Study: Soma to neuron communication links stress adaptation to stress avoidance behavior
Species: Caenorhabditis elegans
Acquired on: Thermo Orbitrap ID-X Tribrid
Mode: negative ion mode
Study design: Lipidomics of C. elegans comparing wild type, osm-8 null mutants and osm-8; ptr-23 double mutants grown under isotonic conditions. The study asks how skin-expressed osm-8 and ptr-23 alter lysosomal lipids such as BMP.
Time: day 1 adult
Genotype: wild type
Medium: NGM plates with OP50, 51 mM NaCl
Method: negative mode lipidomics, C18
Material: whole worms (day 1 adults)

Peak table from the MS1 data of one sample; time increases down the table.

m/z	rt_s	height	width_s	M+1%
335.1284	70	6.6e4	11	-
459.2959	70	6.4e4	18	-
529.3019	70	6.3e4	21	-
310.2023	70	6.2e4	11	-
573.2914	70	6.1e4	15	-
321.1916	70	6.0e4	11	-
423.1868	70	6.0e4	11	-
442.1926	70	5.9e4	15	-
567.2660	70	5.7e4	15	-
258.1062	70	5.6e4	37	-
397.2954	70	5.5e4	17	-
427.0551	70	5.2e4	17	-
887.4209	72	4.4e5	11	42
389.1812	72	3.7e5	32	-
329.1603	72	3.0e5	945	22
407.1917	72	2.9e5	15	22
660.3145	72	2.7e5	8	-
311.2226	72	2.6e5	18	-
535.2328	72	2.5e5	11	47
391.1969	72	2.4e5	24	-
447.2232	72	2.4e5	18	-
313.2383	72	2.2e5	17	34
321.1705	72	1.9e5	14	-
450.2619	72	1.7e5	11	-
377.1813	72	1.7e5	21	-
299.0059	72	1.7e5	24	-
427.2335	72	1.6e5	12	-
379.1969	72	1.5e5	24	-
337.2381	72	1.5e5	15	-
317.9765	72	1.5e5	24	-
395.1918	72	1.4e5	18	-
517.2649	72	1.4e5	6	-
311.1861	72	1.4e5	27	-
539.2708	72	1.4e5	15	-
277.1291	72	1.3e5	24	-
453.2338	72	1.3e5	11	-
371.2798	72	1.2e5	15	-
425.3268	72	1.2e5	15	-
253.1807	72	1.2e5	15	-
299.2226	72	1.2e5	18	-
474.1986	72	1.1e5	12	-
443.2282	72	1.1e5	11	-
476.1920	72	1.1e5	12	-
277.1807	72	1.1e5	14	-
463.2548	72	1.1e5	14	-
315.2175	72	1.0e5	14	-
521.2600	72	1.0e5	14	-
507.2440	72	9.9e4	15	-
383.2434	72	9.8e4	27	-
487.2909	72	9.8e4	18	-
563.3066	72	9.8e4	14	-
437.2022	72	9.6e4	9	-
447.1866	72	9.5e4	17	-
457.2803	72	9.4e4	14	-
301.0927	72	9.4e4	15	-
561.2912	72	9.2e4	15	-
315.2538	72	9.1e4	50	-
547.2758	72	9.1e4	14	-
434.2109	72	8.9e4	15	-
509.2599	72	8.9e4	18	-
451.2182	72	8.7e4	21	-
391.2333	72	8.2e4	29	-
409.2075	72	8.1e4	17	-
355.2122	72	8.0e4	29	-
605.3178	72	8.0e4	17	-
349.2016	72	7.9e4	27	-
367.2849	72	7.7e4	15	-
494.2879	72	7.7e4	9	-
531.3172	72	7.6e4	17	-
529.2654	72	7.5e4	23	-
435.2597	72	7.1e4	17	-
450.1976	72	7.1e4	15	-
346.1583	72	7.0e4	21	-
305.1238	72	7.0e4	12	-
429.2854	72	6.9e4	9	-
371.1344	72	6.7e4	20	-
629.3003	72	6.5e4	9	-
528.2293	72	6.5e4	24	-
275.1651	72	6.3e4	21	-
513.2698	72	6.2e4	21	-
409.2954	72	5.6e4	17	-
483.3323	72	5.3e4	11	-
379.2332	72	5.3e4	12	-
392.1559	72	5.2e4	29	-
482.2234	72	4.9e4	15	-
283.0282	72	4.8e4	11	-
309.1192	73	4.7e5	9	-
315.1447	73	3.9e5	20	-
331.1396	73	3.8e5	346	20
448.2464	73	3.6e5	8	-
289.1291	73	3.1e5	38	-
448.1739	73	2.6e5	12	-
275.1499	73	2.6e5	165	-
371.0471	73	1.7e5	14	-
419.1920	73	1.7e5	18	-
421.1548	73	1.6e5	17	-
293.0865	73	1.6e5	9	-
433.0117	73	1.5e5	15	-
327.2174	73	1.5e5	17	-
489.2338	73	1.4e5	24	-
